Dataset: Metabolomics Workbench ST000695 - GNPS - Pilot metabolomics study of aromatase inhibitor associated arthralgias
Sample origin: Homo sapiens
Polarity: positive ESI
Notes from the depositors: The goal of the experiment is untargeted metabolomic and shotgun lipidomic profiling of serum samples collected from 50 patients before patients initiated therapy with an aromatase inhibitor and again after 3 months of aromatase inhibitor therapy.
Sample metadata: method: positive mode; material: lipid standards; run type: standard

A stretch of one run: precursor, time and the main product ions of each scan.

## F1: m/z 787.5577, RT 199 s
309.2108;14
327.2281;4
383.2478;12
401.2596;7
443.2697;100
635.4937;8
653.5107;4
727.5443;40
787.5630;79

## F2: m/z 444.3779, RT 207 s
59.0629;52
100.1142;2
209.1242;2
299.1814;2
309.2104;4
310.2165;10
315.1776;2
328.2282;4
329.2985;2
347.3214;2
384.1848;2
399.2564;3
427.2625;3
427.3079;8
427.3815;3
444.3790;100

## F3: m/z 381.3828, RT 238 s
59.0646;2
154.9306;8
172.9412;17
190.9542;3
195.0370;13
196.1326;4
216.9431;5
218.9788;3
239.0047;10
258.9388;6
258.9955;5
260.9545;6
260.9881;3
261.0223;3
301.0341;7
319.2985;3
321.2066;4
328.2333;2
336.3236;9
364.2071;3
364.3158;8
381.3838;100

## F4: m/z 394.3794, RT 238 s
59.0630;100
195.1192;5
232.9809;4
250.9891;3
359.3096;3
377.3163;5
394.3769;43

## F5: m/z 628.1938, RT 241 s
207.0320;4
223.0633;23
241.0739;3
266.9984;13
281.0500;16
285.0093;3
297.0819;8
341.0180;15
355.0698;89
371.1013;100
429.0865;15
445.1193;25
593.1538;6
611.1631;4
628.1922;49

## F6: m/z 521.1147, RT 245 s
116.9691;13
147.0593;8
195.0357;64
207.0359;18
209.0904;7
223.0629;47
225.0380;26
281.0503;100
299.0574;44
352.8769;9
358.9740;9
396.9102;10
400.7957;13
400.8409;7
406.8279;7
414.8519;30
430.0850;10
441.0181;10
442.8279;10
443.2393;7
504.2986;15
521.1086;36

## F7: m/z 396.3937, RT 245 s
55.0588;4
57.0739;4
59.0632;47
71.0883;6
101.0604;18
113.1325;4
119.0703;3
149.0241;100
222.7902;3
227.1751;5
249.0795;10
261.1476;20
275.9508;4
336.3259;10
351.2275;3
361.2725;3
379.2141;53
379.2820;3
379.3067;3
396.3944;23

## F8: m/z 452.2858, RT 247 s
59.0655;8
89.0600;4
133.0855;20
239.1503;58
253.1221;8
258.2720;3
295.2204;3
391.9623;7
417.2231;3
434.2239;14
435.3319;10
435.3645;72
452.2846;100

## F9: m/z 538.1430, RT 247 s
207.0322;30
223.0630;93
225.0424;14
267.0013;4
281.0510;100
297.0799;15
297.0917;9
299.0627;29
415.0312;5
431.0829;5
433.9005;4
503.0992;8
503.1186;9
521.1173;43
538.1418;29

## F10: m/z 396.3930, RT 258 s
59.0623;100
101.0598;7
149.0231;38
249.0772;4
261.1483;5
379.2111;17
396.3931;30

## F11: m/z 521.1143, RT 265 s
195.0354;18
207.0311;23
223.0632;100
225.0407;14
225.0531;5
281.0498;85
297.0900;6
299.0624;40
503.1095;14
521.1117;25

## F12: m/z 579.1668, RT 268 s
59.0627;77
414.9189;3
510.2120;3
579.1708;100

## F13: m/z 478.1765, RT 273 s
73.0484;4
207.0323;14
221.0850;18
223.0638;21
225.0418;6
239.0925;3
265.0188;4
266.9998;20
268.9768;4
281.0506;63
285.0082;6
297.0817;31
299.0614;10
355.0702;67
371.1007;100
461.1489;5
478.1756;25

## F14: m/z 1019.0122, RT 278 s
343.3490;5
344.3493;100
681.6821;81
1019.0209;15

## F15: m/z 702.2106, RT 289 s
207.0321;3
223.0631;17
266.9994;11
281.0513;19
285.0097;3
297.0819;13
299.0618;3
315.0921;3
341.0179;29
355.0707;75
359.0287;5
371.1016;71
429.0892;49
445.1202;49
519.1377;4
651.1453;2
667.1755;15
685.1856;3
702.2131;100

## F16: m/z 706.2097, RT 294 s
223.0658;7
281.0508;5
343.0155;13
344.0130;8
355.0739;5
356.0707;8
357.0711;26
358.0726;13
359.0708;15
371.0967;6
372.1008;6
373.0989;30
374.0979;13
375.0968;12
431.0924;8
432.0839;10
433.0877;8
447.1253;11
448.1149;6
449.1220;18
671.1699;7
706.2117;100

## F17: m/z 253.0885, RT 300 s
59.0625;46
114.9514;3
116.9679;63
134.9784;5
195.0357;100
253.0895;16

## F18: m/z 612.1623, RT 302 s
207.0322;8
223.0631;24
225.0431;5
266.9982;12
281.0513;86
285.0114;3
297.0827;49
299.0620;31
355.0702;100
371.1014;41
373.0787;8
487.0611;4
595.1362;22
612.1613;80

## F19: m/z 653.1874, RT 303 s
59.0629;30
195.0404;3
494.7815;3
556.4588;8
653.1921;100

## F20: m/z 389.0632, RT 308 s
116.9677;29
134.9788;4
195.0358;100
371.0543;18
389.0634;7

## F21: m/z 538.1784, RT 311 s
73.0486;5
207.0300;10
209.0460;7
221.0853;11
223.0631;20
225.0436;4
267.0026;13
281.0504;40
285.0137;3
297.0802;12
299.0588;7
341.0184;24
355.0681;100
357.0857;10
371.1006;14
429.0887;59
431.1033;8
521.1550;4
538.1792;63

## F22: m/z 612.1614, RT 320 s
207.0314;8
223.0633;27
225.0429;4
266.9982;5
281.0511;100
297.0824;69
299.0615;26
355.0700;79
371.1011;5
373.0803;9
595.1353;25
612.1630;56

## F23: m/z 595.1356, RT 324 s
59.0628;29
207.0313;10
223.0600;20
225.0437;8
266.9944;15
281.0512;100
297.0830;44
299.0639;42
300.0707;5
301.1375;5
355.0710;86
371.0995;13
373.0944;21
401.1997;36
412.7855;8
456.8369;6
472.8063;9
472.9160;9
488.0515;27
534.9420;7
535.0912;19
595.1271;25

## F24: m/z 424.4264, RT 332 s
59.0626;100
149.0232;7
230.2482;4
239.1485;14
364.1931;3
407.2361;3
407.3362;11
424.4259;52

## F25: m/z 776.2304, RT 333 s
223.0632;7
266.9984;6
281.0511;18
297.0824;7
299.0614;4
341.0181;17
355.0703;52
359.0285;3
371.1017;52
389.1118;3
415.0368;3
429.0888;27
445.1198;29
503.1057;19
519.1373;6
741.1915;20
776.2315;100

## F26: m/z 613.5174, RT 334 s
207.0326;3
208.0325;1
223.0638;7
224.0640;4
225.0418;1
266.9986;2
268.0000;1
281.0521;13
282.0519;13
297.0818;6
298.0839;7
299.0612;4
300.0632;3
327.2892;10
355.0696;13
356.0708;20
371.1010;3
372.1017;4
373.0822;1
374.0825;2
596.1350;11
613.5192;100

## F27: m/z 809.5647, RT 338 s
579.5324;100
792.5328;8
809.5618;18

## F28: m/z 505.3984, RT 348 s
59.0631;38
116.9690;2
195.0355;6
505.4023;100

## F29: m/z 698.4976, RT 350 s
105.0703;5
135.0621;2
197.0771;18
215.0867;3
259.0943;9
277.1054;2
391.0298;8
413.3251;5
453.0461;4
525.0856;11
533.3832;5
603.1309;67
653.4351;21
698.4971;100

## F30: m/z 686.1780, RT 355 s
223.0638;8
267.0000;7
281.0506;12
297.0835;5
341.0204;8
355.0694;65
371.1012;57
373.0761;3
429.0888;10
445.1180;6
686.1853;100

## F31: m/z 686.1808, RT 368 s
223.0629;10
266.9990;10
281.0508;19
297.0829;8
299.0598;3
341.0172;4
355.0696;91
371.1011;77
373.0790;6
429.0905;10
686.1780;100

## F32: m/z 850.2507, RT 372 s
221.0843;2
223.0630;6
266.9988;5
281.0512;14
297.0818;6
299.0618;3
341.0182;15
355.0704;67
359.0290;2
371.1017;53
415.0367;3
429.0887;26
445.1201;33
503.1063;9
519.1376;6
577.1243;5
815.2128;25
850.2489;100

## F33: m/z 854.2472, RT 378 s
283.0507;3
343.0154;4
355.0698;7
356.0709;7
357.0673;12
358.0680;6
359.0657;4
371.0999;6
372.1029;5
373.0992;10
374.0999;4
375.0974;3
431.0867;6
432.0871;2
433.0832;3
446.1167;3
447.1192;7
448.1171;4
449.1179;3
505.1042;2
819.2120;13
854.2453;100

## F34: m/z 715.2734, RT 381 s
371.0550;100
521.2897;24

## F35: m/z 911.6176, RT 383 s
184.0735;16
717.5898;100
911.6185;18

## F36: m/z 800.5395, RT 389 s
222.0135;14
557.5035;3
579.5330;5
601.5217;1
681.5008;4
699.4923;2
739.5712;2
740.5742;24
800.5376;100

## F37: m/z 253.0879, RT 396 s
59.0631;44
116.9686;62
134.9790;5
195.0367;100
253.0904;10

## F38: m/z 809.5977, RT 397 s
579.5334;100
722.4722;3
792.5731;17
809.5991;10

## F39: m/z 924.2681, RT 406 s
221.0842;2
223.0643;3
266.9994;3
281.0517;9
297.0825;3
299.0633;2
341.0183;13
355.0710;45
359.0292;2
371.1022;46
415.0384;2
429.0898;37
445.1207;27
503.1080;6
519.1390;5
651.1443;2
889.2322;23
924.2698;100

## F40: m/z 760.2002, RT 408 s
223.0632;7
267.0011;5
281.0516;8
297.0843;3
341.0187;6
355.0700;45
359.0223;2
371.1013;54
429.0880;14
445.1184;11
447.0934;2
760.1993;100

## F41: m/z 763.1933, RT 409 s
223.0657;2
269.9989;2
281.0529;3
298.0814;2
300.0729;2
343.0176;3
355.0705;12
356.0682;13
357.0698;10
358.0705;10
371.1017;14
372.1014;17
373.0971;15
374.0996;15
429.0874;3
430.0841;4
431.0876;5
432.0876;3
446.1157;4
447.1149;5
448.1151;3
763.2001;100

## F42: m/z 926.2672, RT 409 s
223.0643;2
281.0512;3
297.0838;1
341.0180;4
342.0185;2
343.0164;2
355.0700;13
356.0709;7
357.0681;8
371.1013;12
372.1027;6
373.0981;9
429.0879;8
430.0877;5
431.0860;8
445.1201;6
446.1210;4
447.1181;6
505.1054;1
521.1384;1
891.2298;13
926.2686;100

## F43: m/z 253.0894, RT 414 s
59.0629;45
116.9676;68
134.9780;5
195.0356;100
253.0884;16

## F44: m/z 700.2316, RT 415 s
73.0490;3
207.0257;5
221.0870;5
223.0610;7
266.9993;14
281.0518;22
297.0784;4
341.0128;17
355.0677;51
371.1004;49
429.0844;22
445.1082;6
445.1302;22
503.1183;6
519.1339;7
519.1440;3
579.5348;33
580.5452;35
601.5086;9
602.4930;4
602.5256;29
700.2374;100

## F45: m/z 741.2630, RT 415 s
59.0630;15
195.0300;4
195.0369;22
741.2690;100

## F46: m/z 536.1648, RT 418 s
147.0657;8
149.0448;4
221.0840;5
223.0638;2
265.0194;3
281.0513;74
299.0618;11
326.9661;12
341.0175;9
415.0368;22
503.1050;32
519.1379;23
536.1649;100

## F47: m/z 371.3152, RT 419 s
59.0628;43
101.0591;5
111.0459;4
116.9683;34
129.0546;12
134.9798;5
147.0676;4
195.0356;100
232.9799;7
237.0863;5
252.9562;5
268.2620;21
268.9508;15
293.0041;12
295.0042;4
310.9943;12
311.0136;4
329.0063;22
353.0397;4
354.2008;4
354.3710;15
371.3124;37

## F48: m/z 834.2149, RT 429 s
223.0636;3
267.0011;2
281.0500;8
297.0832;2
299.0602;1
341.0175;8
355.0701;28
359.0284;1
371.1017;28
415.0373;1
429.0881;13
445.1201;17
447.1032;2
503.1069;4
519.1329;2
711.1128;1
727.1469;2
774.4160;3
834.2193;100

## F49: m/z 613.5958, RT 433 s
59.0634;14
60.0666;6
195.0389;3
264.2678;36
282.2812;4
488.0499;4
516.5061;6
516.5258;2
534.5218;68
537.5476;3
552.5407;21
596.5967;2
611.6199;2
613.5934;100

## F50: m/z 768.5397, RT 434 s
217.0193;10
574.5164;100
768.5406;42

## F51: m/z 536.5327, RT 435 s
252.2690;2
253.2714;3
264.2688;21
265.2720;38
266.2761;16
281.0530;4
282.2787;3
283.2813;5
284.2879;3
326.9687;2
415.0369;2
503.0936;1
506.5188;4
518.5208;7
519.1373;3
534.8214;1
536.5303;100

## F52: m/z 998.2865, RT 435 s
221.0847;2
223.0634;3
266.9995;3
281.0518;10
297.0822;3
299.0609;2
341.0186;11
355.0708;37
359.0281;2
371.1018;43
415.0358;3
429.0892;30
445.1205;27
503.1079;15
519.1369;5
725.1650;1
947.2166;1
963.2518;23
998.2870;100

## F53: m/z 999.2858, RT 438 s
223.0631;1
266.9991;1
281.0510;5
282.0524;2
297.0829;1
299.0615;1
341.0174;5
342.0185;2
355.0700;16
356.0708;9
371.1014;17
372.1020;10
429.0883;11
430.0894;9
445.1195;9
446.1202;8
503.1056;5
504.1070;5
519.1387;1
520.1389;2
964.2480;15
999.2869;100

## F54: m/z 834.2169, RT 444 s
223.0636;3
266.9986;3
281.0513;6
297.0828;2
299.0615;1
341.0173;7
355.0699;26
359.0291;1
371.1010;30
429.0887;13
445.1201;17
447.0961;2
503.1075;1
519.1396;1
834.2150;100

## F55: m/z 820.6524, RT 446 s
184.0734;11
762.5978;100
820.6501;17

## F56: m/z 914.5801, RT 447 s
195.0371;19
579.5349;72
720.5509;42
762.6034;8
784.5774;8
914.5787;100

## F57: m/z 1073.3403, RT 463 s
221.0842;6
266.9984;6
281.0509;25
282.0524;9
297.0819;6
341.0186;23
342.0186;11
355.0704;99
356.0714;53
371.1019;98
372.1026;54
429.0893;59
430.0900;44
445.1201;62
446.1212;46
503.1055;25
504.1080;23
519.1376;10
520.1390;9
578.1258;8
1022.2393;8
1038.2701;100

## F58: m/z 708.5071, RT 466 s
439.1991;3
495.2664;17
551.3265;24
607.3900;33
663.4514;71
708.5106;100

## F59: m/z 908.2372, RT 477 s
223.0644;1
266.9988;2
281.0515;4
297.0823;2
299.0610;1
341.0175;5
355.0706;16
359.0266;1
371.1014;18
415.0365;1
429.0894;8
445.1203;12
503.1046;1
519.1346;1
521.1194;1
785.1305;1
801.1595;2
908.2387;100

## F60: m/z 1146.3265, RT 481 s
221.0842;2
266.9989;2
281.0515;8
297.0823;2
299.0620;2
341.0180;8
355.0703;29
359.0283;2
371.1016;34
415.0376;2
429.0888;28
445.1201;28
503.1072;12
519.1376;6
577.1260;3
651.1438;2
873.1999;1
889.2321;2
1095.2551;3
1111.2885;32
1142.6389;2
1146.3223;100

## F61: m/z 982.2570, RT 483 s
223.0636;2
267.0021;1
268.9818;1
281.0480;4
297.0853;2
299.0653;1
341.0185;6
355.0686;21
359.0345;1
371.1026;24
429.0880;11
445.1182;15
447.0893;2
503.1050;3
519.1349;4
521.1240;1
771.0760;1
859.1649;1
875.1729;1
979.1036;2
982.2573;100

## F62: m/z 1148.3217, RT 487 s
281.0511;2
341.0174;2
355.0702;10
356.0703;4
357.0679;4
371.1015;10
372.1022;4
373.0991;4
429.0885;7
430.0895;4
431.0868;4
445.1198;7
446.1202;3
447.1183;4
503.1075;2
504.1075;1
505.1053;2
519.1390;1
521.1365;1
1097.2572;1
1113.2881;16
1148.3241;100

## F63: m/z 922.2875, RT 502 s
221.0833;2
223.0618;1
267.0005;2
281.0499;4
297.0819;1
341.0153;6
355.0726;21
359.0280;2
371.1021;24
415.0404;3
429.0912;13
445.1208;18
503.1065;4
519.1248;1
519.1428;2
533.1429;2
725.1578;1
815.2150;2
862.1321;1
862.4346;1
919.3486;2
922.2913;100
